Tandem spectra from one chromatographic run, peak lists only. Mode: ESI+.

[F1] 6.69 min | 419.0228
strong (>30%): 143.040 163.111 178.124 264.905 284.266 304.952 325.973 328.374 333.159 351.006 353.198 355.153 379.142 390.050 393.130 401.448 409.200 415.298 416.375 416.723 417.373
medium (5-30%): 189.128 293.132

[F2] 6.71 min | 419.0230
strong (>30%): 91.981 175.114 232.250 329.219 355.243 361.205 361.981 385.680 398.185 416.368 417.401
medium (5-30%): 254.225 371.881

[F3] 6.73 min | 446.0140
strong (>30%): 177.108 195.147 213.220 233.131 240.116 241.070 244.154 250.817 254.140 259.171 281.171 311.201 351.696 373.114 401.269 402.178 404.688 413.795 413.937 417.182 427.270 429.948 431.228 435.292 437.783 439.896 443.285 443.339 443.390 443.796 444.342 444.388

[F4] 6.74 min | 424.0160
strong (>30%): 177.119 179.108 184.888 188.109 211.095 218.109 226.958 254.143 261.212 265.167 270.970 283.146 294.940 303.287 327.175 329.244 329.692 339.165 340.714 340.849 341.195 345.184 357.016 383.394 384.197 402.118 421.239 422.213 422.270

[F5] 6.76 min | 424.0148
strong (>30%): 118.917 155.102 178.119 217.079 227.075 227.207 286.973 288.922 291.193 294.220 312.832 364.158 373.298 380.449 384.169 385.798 410.337 413.289 421.163 421.269
medium (5-30%): 227.249 385.188

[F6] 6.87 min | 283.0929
strong (>30%): 109.064 112.130 167.143 177.165 210.202 239.152 247.245 281.217

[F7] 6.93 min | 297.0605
strong (>30%): 112.964 168.078 199.154 215.896 279.258 281.064

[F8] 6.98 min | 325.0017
strong (>30%): 180.193 191.178 229.218 241.871 264.151 283.277 284.252 285.282 286.286 323.145 323.254
medium (5-30%): 265.248 299.689 318.134

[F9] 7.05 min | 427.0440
strong (>30%): 174.002 176.835 220.939 225.046 226.140 226.946 232.985 270.859 271.308 297.293 297.907 299.193 305.140 311.303 355.291 357.079 359.177 361.171 383.822 385.180 403.800 407.250 422.814 425.213 425.297
medium (5-30%): 422.740

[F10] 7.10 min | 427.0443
strong (>30%): 129.089 133.083 135.000 169.076 199.129 203.911 219.056 270.244 327.286 347.146 353.793 356.914 365.926 387.187 402.198 425.208 425.240
medium (5-30%): 129.012 286.866

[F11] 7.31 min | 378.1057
strong (>30%): 111.039 111.119 178.964 195.130 213.135 311.243 319.189 336.265 336.301 361.148 375.250 376.315
medium (5-30%): 374.244

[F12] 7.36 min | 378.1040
strong (>30%): 253.014 308.989 314.291 335.210 364.791 376.334
medium (5-30%): 148.914 218.012

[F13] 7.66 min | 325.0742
strong (>30%): 98.986 135.115 143.035 173.192 203.074 248.785 258.003 266.914 267.263 285.230 285.274 285.300 316.373
medium (5-30%): 231.732

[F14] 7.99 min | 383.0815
strong (>30%): 381.297
medium (5-30%): 197.073 198.052 200.031 205.224 240.768 243.061 264.746 275.233 279.259 286.849 287.139 288.739 300.752 306.261 320.949 321.319 336.375 338.329 339.345 340.194 342.096 345.195 350.361 351.297 359.343 366.105 375.652 379.255

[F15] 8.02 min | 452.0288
strong (>30%): 165.089 187.149 226.958 294.284 339.128 366.207 369.249 381.298 382.303 382.836 405.353 432.994 440.343 441.312 442.819 449.148 450.249 450.321 450.452

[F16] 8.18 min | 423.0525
strong (>30%): 151.070 181.095 206.100 210.927 216.932 227.252 236.761 262.049 270.977 272.995 341.198 353.254 363.379 372.084 376.867 381.300 385.237 401.169 406.079 417.040 420.734 421.199 421.232 421.289 421.355
medium (5-30%): 202.056

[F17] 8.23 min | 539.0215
strong (>30%): 203.917 217.175 221.141 264.931 265.975 268.966 272.808 282.276 283.776 294.947 311.285 312.287 315.001 336.922 345.894 348.103 362.977 363.178 404.920 427.212 442.877 465.545 469.935 495.326 528.346 536.350 537.225 537.266 537.320 537.360

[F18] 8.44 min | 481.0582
strong (>30%): 153.201 216.938 254.248 263.123 273.071 317.812 335.295 338.304 360.721 362.909 379.348 389.402 394.172 395.279 408.086 436.272 447.294 455.097 462.561 475.882 477.842 478.094 478.282 478.368 479.152 479.230 479.326
medium (5-30%): 123.067 172.846 362.045 381.984 436.759 477.915

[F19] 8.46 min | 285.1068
strong (>30%): 95.085 117.094 133.105 139.116 163.154 215.060 215.203 229.218 243.896 266.933
medium (5-30%): 106.928 230.162 283.156

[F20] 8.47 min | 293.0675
strong (>30%): 160.135
medium (5-30%): 93.953 102.095 127.073 141.114 142.122 158.139 158.976 159.124 161.137 182.894 227.201 273.159 273.221 274.216 279.874 291.189
weak (<5%): 161.035

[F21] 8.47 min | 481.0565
strong (>30%): 158.112 305.248 333.181 393.307 397.169 400.236 411.216 411.304 413.264 419.347 441.282 449.274 478.968 479.247 479.328 479.374
medium (5-30%): 132.850 477.441

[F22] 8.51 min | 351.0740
strong (>30%): 349.180
medium (5-30%): 122.857 138.966 140.115 160.133 162.139 218.169 218.833 228.039 236.932 265.994 272.214 277.084 280.724 308.179 318.149 318.891 323.216 329.710 331.296 348.285 349.270
weak (<5%): 314.927 348.668

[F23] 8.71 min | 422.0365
strong (>30%): 93.955 127.044 155.101 216.917 243.207 257.967 265.962 279.049 346.320 352.883 383.346 398.248 405.353 419.276 420.289

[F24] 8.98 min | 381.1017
strong (>30%): 129.995 135.002 163.116 172.969 175.958 220.053 226.952 242.999 245.119 264.934 286.781 291.172 296.124 313.220 336.922 347.403 358.107 366.059 369.062 375.385 377.962 379.111 379.204 379.267 379.321
medium (5-30%): 234.065 373.145

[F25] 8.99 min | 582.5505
strong (>30%): 135.004 162.065 226.953 242.931 267.028 309.981 380.947 385.270 415.116 430.906 432.957 447.898 481.359 509.821 511.962 536.271 537.046 544.320 551.316 567.076 579.185 579.685 580.385 580.438

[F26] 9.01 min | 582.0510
strong (>30%): 132.988 158.966 184.893 200.955 216.920 238.912 256.228 296.898 308.186 317.170 335.098 362.913 395.382 443.979 445.427 446.892 448.907 497.259 498.902 509.317 511.894 515.159 515.864 516.805 516.904 536.589 557.633 563.367 579.206 579.429 580.371

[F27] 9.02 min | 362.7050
strong (>30%): 226.954 362.701
medium (5-30%): 90.991 148.016 158.967 200.848 203.167 226.799 226.925 227.961 227.997 228.950 294.942 305.146 315.237 360.143 360.170 361.139

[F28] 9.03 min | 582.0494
strong (>30%): 209.033 226.958 240.904 270.984 300.917 308.948 329.237 345.328 352.036 354.021 355.168 362.925 402.047 430.909 442.949 446.756 446.945 447.912 451.116 461.877 515.160 536.963 573.426 578.354 579.349 579.411 579.925 580.408 580.506

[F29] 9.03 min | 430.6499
strong (>30%): 226.954 362.934
medium (5-30%): 109.102 122.102 149.933 158.015 158.961 228.960 294.945 312.284 361.115 400.229 428.309
weak (<5%): 260.901 388.006 428.234 428.441

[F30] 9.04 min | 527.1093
strong (>30%): 215.052 342.759 424.863 429.132 506.313 524.593 525.289
medium (5-30%): 135.004 226.947 243.950 252.870 259.110 270.974 287.149 313.689 337.946 354.272 388.367 388.853 405.053 457.172 463.273 463.945 477.920 485.358 523.482 523.583 523.618 525.377 525.410 525.551

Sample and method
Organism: Homo sapiens
Instrument: maXis
Sample: method: electrospray ionization (positive), C18 reverse phase, maXis Impact; extract: ethanol-water (1:1); clinical group: healthy; material: skin swab
Project: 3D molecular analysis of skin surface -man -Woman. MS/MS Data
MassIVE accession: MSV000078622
